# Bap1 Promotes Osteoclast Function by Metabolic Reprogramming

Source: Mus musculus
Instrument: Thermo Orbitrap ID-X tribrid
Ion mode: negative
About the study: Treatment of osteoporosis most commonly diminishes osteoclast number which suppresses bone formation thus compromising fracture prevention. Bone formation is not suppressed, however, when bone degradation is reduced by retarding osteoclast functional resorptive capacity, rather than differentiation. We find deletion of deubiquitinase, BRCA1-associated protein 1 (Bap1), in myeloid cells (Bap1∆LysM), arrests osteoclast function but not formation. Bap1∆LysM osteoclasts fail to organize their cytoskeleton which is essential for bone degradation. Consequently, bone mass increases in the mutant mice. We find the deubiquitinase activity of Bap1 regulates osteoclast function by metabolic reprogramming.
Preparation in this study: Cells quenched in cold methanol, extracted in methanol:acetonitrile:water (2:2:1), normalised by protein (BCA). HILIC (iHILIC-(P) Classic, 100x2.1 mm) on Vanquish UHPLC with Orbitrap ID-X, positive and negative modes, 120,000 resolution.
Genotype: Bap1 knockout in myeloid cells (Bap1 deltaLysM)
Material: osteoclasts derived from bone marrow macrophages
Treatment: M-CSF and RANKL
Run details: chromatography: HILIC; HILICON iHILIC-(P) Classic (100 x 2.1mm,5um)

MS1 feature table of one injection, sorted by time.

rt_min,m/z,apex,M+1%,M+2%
13.17,91.040,1.8e4,-,-
13.17,123.902,1.4e4,-,-
13.17,93.019,4.1e3,-,-
13.17,236.931,3.6e3,-,-
13.17,280.921,2.0e3,-,-
13.17,494.844,1.8e3,-,-
13.17,149.945,1.6e3,-,-
13.17,388.877,1.4e3,-,-
13.17,67.030,1.4e3,-,-
13.17,96.046,1.3e3,-,-
13.20,121.041,1.8e4,-,-
13.20,141.021,3.7e3,-,-
13.20,205.160,2.5e3,-,-
13.20,194.869,2.0e3,-,-
13.20,232.925,1.8e3,-,-
13.20,278.887,1.7e3,-,-
13.20,123.020,1.2e3,-,-
13.23,98.025,3.3e4,-,-
13.23,87.004,2.0e3,-,-
13.23,156.030,1.3e3,-,-
13.23,84.020,1.2e3,-,-
13.26,114.936,4.6e3,-,-
13.26,99.007,3.6e3,-,-
13.26,156.950,1.8e3,-,-
13.30,101.024,2.1e4,-,-
13.30,91.040,1.8e4,-,-
13.30,97.041,1.1e4,-,-
13.33,128.035,2.9e4,-,-
13.33,112.052,2.0e4,-,-
13.33,127.015,8.5e3,-,-
13.33,73.029,5.2e3,-,-
13.33,148.061,1.9e3,-,-
13.33,154.942,1.4e3,-,-
13.36,89.024,3.7e4,-,-
13.36,100.986,3.3e4,-,-
13.36,114.936,3.8e3,-,-
13.36,93.019,3.4e3,-,-
13.39,216.934,1.6e3,-,-
13.39,154.062,1.3e3,-,-
13.39,181.062,1.3e3,-,-
13.43,82.041,1.0e4,-,-
13.46,121.041,1.7e4,-,-
13.46,86.025,6.0e3,-,-
13.46,278.930,1.2e3,-,-
13.46,91.024,1.2e3,-,-
13.49,173.496,4.4e3,-,-
13.52,89.024,3.8e4,-,-
13.52,115.051,1.3e4,-,-
13.52,91.030,1.3e4,-,-
13.52,88.004,7.3e3,-,-
13.52,93.019,4.0e3,-,-
13.52,133.052,2.0e3,-,-
13.52,238.109,1.5e3,-,-
13.52,129.067,1.2e3,-,-
13.55,112.052,2.2e4,-,-
13.55,134.047,2.0e4,-,-
13.55,135.045,1.1e4,-,-
13.55,185.155,1.4e3,-,-
13.55,614.813,1.4e3,-,-
13.55,236.919,1.2e3,-,-
13.59,87.009,1.8e4,-,-
13.59,147.030,2.3e3,-,-
13.59,160.025,1.9e3,-,-
13.62,148.040,1.1e4,-,-
13.62,95.980,8.0e3,-,-
13.62,78.959,3.4e3,-,-
13.62,151.061,3.2e3,-,-
13.62,103.999,1.3e3,-,-
13.62,159.031,1.3e3,-,-
13.65,101.024,2.0e4,-,-
13.68,133.052,1.5e3,-,-
13.75,130.087,2.2e4,-,-
13.75,138.067,1.2e3,-,-
13.78,101.025,1.9e4,-,-
13.78,96.970,1.3e4,-,-
13.78,113.036,8.8e3,-,-
13.78,271.228,1.3e3,-,-
13.78,135.945,1.2e3,-,-
13.81,116.035,1.6e4,-,-
13.81,155.002,1.2e4,-,-
13.81,96.977,5.1e3,-,-
13.81,548.867,2.7e3,-,-
13.81,306.076,1.5e3,-,-
13.84,112.052,2.2e4,6,-
13.84,126.905,8.9e3,-,-
13.84,272.883,2.3e3,-,-
13.84,147.030,2.2e3,-,-
13.84,170.046,1.4e3,-,-
13.84,187.134,1.2e3,-,-
13.84,160.052,1.2e3,-,-
13.88,194.906,1.8e4,-,-
13.88,116.928,1.7e4,-,-
13.88,191.020,4.9e3,-,-
13.88,114.936,3.6e3,-,-
13.91,116.035,1.5e4,-,-
13.94,216.925,2.2e4,-,-
13.94,111.020,9.7e3,-,-
13.94,86.975,6.5e3,-,-
13.94,95.025,5.6e3,-,-
13.98,94.993,2.6e4,-,-
13.98,155.002,1.5e4,-,-
13.98,133.052,1.8e3,-,-
14.01,121.041,1.8e4,-,-
14.01,173.496,4.5e3,-,-
14.04,98.025,3.1e4,-,-
14.04,82.041,1.2e4,-,-
14.04,390.891,1.3e3,-,-
14.04,107.036,1.3e3,-,-
14.07,96.970,1.3e4,-,-
14.07,91.030,1.2e4,-,-
14.07,135.045,1.1e4,-,-
14.07,113.036,8.7e3,-,-
14.07,109.041,8.4e3,-,-
14.07,78.959,3.1e3,-,-
14.07,396.861,2.3e3,-,-
14.07,372.890,2.1e3,-,-
14.11,683.267,2.3e3,-,-
14.14,96.977,4.4e3,-,-
14.14,93.019,3.8e3,-,-
14.17,256.918,2.7e3,-,-
14.17,278.900,1.2e3,-,-
14.20,196.939,3.6e4,-,-
14.20,174.961,3.3e3,-,-
14.20,156.950,2.4e3,-,-
14.20,156.950,2.3e3,-,-
14.20,572.824,1.6e3,-,-
14.20,83.026,1.5e3,-,-
14.20,276.947,1.2e3,-,-
14.20,100.987,1.2e3,-,-
14.24,156.951,1.2e3,-,-
14.27,116.928,1.4e4,-,-
14.27,115.051,1.2e4,-,-
14.27,88.004,8.1e3,-,-
14.27,100.041,6.8e3,-,-
14.30,94.993,3.0e4,-,-
14.30,126.905,7.7e3,-,-
14.30,118.918,1.3e3,-,-
14.30,161.036,1.2e3,-,-
14.34,151.061,3.5e3,-,-
14.34,141.019,2.2e3,-,-
14.34,78.959,1.9e3,-,-
14.34,238.109,1.2e3,-,-
14.34,416.855,1.2e3,-,-
14.37,412.873,1.4e3,-,-
14.37,245.879,1.4e3,-,-
14.40,130.087,1.7e4,-,-
14.40,172.063,1.4e3,-,-
14.40,144.012,1.4e3,-,-
14.43,135.045,1.3e4,-,-
14.43,156.942,1.2e3,-,-
14.46,112.052,1.9e4,-,-
14.46,115.051,1.3e4,-,-
14.46,109.041,1.0e4,-,-
14.46,135.031,1.2e3,-,-
14.50,113.036,8.8e3,-,-
14.50,93.019,3.6e3,-,-
14.50,78.959,2.7e3,-,-
14.50,242.176,1.2e3,-,-
14.50,132.045,1.2e3,-,-
14.53,122.044,1.8e3,-,-
14.56,127.015,8.8e3,-,-
14.60,130.087,1.9e4,-,-
14.60,91.040,1.9e4,-,-
14.60,82.041,1.3e4,-,-
14.60,155.002,1.3e4,-,-
14.60,115.051,1.2e4,-,-
14.60,109.041,8.6e3,-,-
14.60,96.977,4.7e3,-,-
14.60,114.936,2.6e3,-,-
14.60,133.052,2.0e3,-,-
14.60,85.041,1.2e3,-,-
14.63,112.052,2.0e4,-,-
14.63,148.040,1.4e4,-,-
14.66,144.975,1.8e4,-,-
14.66,116.928,1.4e4,-,-
14.66,178.051,1.3e4,9,-
14.66,126.905,1.1e4,-,-
14.66,80.965,9.2e3,-,-
14.66,93.019,4.6e3,-,-
14.66,172.063,1.3e3,-,-
14.66,328.925,1.2e3,-,-
14.69,88.041,2.1e4,-,-
14.72,97.041,1.0e4,-,-
14.72,124.040,9.6e3,-,-
14.72,86.025,7.1e3,-,-
14.72,141.019,1.8e3,-,-
14.72,156.030,1.3e3,-,-
14.79,116.928,1.2e4,-,-
14.82,173.496,4.3e3,-,-
14.82,83.026,1.3e3,-,-
14.82,270.943,1.2e3,-,-
14.85,172.063,1.5e3,-,-
14.89,82.041,9.1e3,-,-
14.89,94.980,6.7e3,-,-
14.92,130.087,1.8e4,-,-
14.92,135.045,1.4e4,-,-
14.92,97.041,1.0e4,-,-
14.92,113.036,9.1e3,-,-
14.95,196.939,3.1e4,-,-
14.95,112.052,1.9e4,-,-
14.95,148.040,1.4e4,-,-
14.95,109.041,1.0e4,-,-
14.95,151.061,3.5e3,-,-
14.95,78.959,2.6e3,-,-
14.95,227.129,1.3e3,-,-
14.95,164.046,1.3e3,-,-
14.98,82.030,7.4e3,-,-
14.98,114.936,4.2e3,-,-
15.01,111.020,9.3e3,-,-
15.05,130.087,1.9e4,-,-
15.05,100.040,8.1e3,-,-
15.05,136.040,6.5e3,-,-
15.05,196.867,1.4e3,-,-
15.08,93.001,2.5e4,-,-
15.08,91.040,1.8e4,-,-
15.08,127.015,9.6e3,-,-
15.08,232.925,1.3e3,-,-
15.11,121.030,1.1e4,-,-
15.11,88.004,7.5e3,-,-
15.11,133.052,2.2e3,-,-
15.11,94.983,1.2e3,-,-
15.14,121.041,1.8e4,-,-
15.14,115.051,1.3e4,-,-
15.14,116.035,1.3e4,-,-
15.14,82.041,1.2e4,-,-
15.14,116.928,1.1e4,-,-
15.14,96.977,4.8e3,-,-
15.18,98.025,3.6e4,-,-
15.18,74.025,2.0e4,-,-
15.18,135.045,1.4e4,-,-
15.18,123.902,9.4e3,-,-
15.18,173.497,3.4e3,-,-
15.18,119.035,2.8e3,-,-
15.21,78.959,2.5e3,-,-
15.21,156.942,2.0e3,-,-
15.24,96.970,9.3e3,-,-
15.27,112.052,1.9e4,-,-
15.30,116.035,1.4e4,8,-
15.30,109.041,9.6e3,-,-
15.30,80.965,9.2e3,-,-
15.30,86.025,7.3e3,-,-
15.34,92.022,7.4e3,-,-
15.37,78.959,2.4e3,-,-
15.37,274.916,1.8e3,-,-
15.40,112.052,2.1e4,-,-
15.40,144.975,1.6e4,-,-
15.40,123.902,1.0e4,-,-
15.43,151.061,3.5e3,-,-
15.47,124.040,8.9e3,-,-
15.50,82.041,1.2e4,-,-
15.53,196.939,3.4e4,-,-
15.53,148.040,1.4e4,-,-
15.53,126.905,1.0e4,-,-
15.53,93.019,3.9e3,-,-
15.53,183.077,1.2e3,-,-
15.56,166.054,1.3e4,-,-
15.56,116.035,1.3e4,-,-
15.56,135.045,1.2e4,-,-
15.59,99.020,2.1e4,-,-
15.59,116.928,1.1e4,-,-
15.66,114.936,3.0e3,-,-
15.66,78.959,2.9e3,-,-
15.69,116.035,1.3e4,-,-
15.72,112.052,2.1e4,-,-
15.72,121.041,1.7e4,-,-
15.72,151.061,4.2e3,-,-
15.76,93.019,3.8e3,-,-
15.79,116.035,1.4e4,-,-
15.82,111.020,8.8e3,-,-
15.85,114.936,4.0e3,-,-
15.85,147.030,2.5e3,-,-
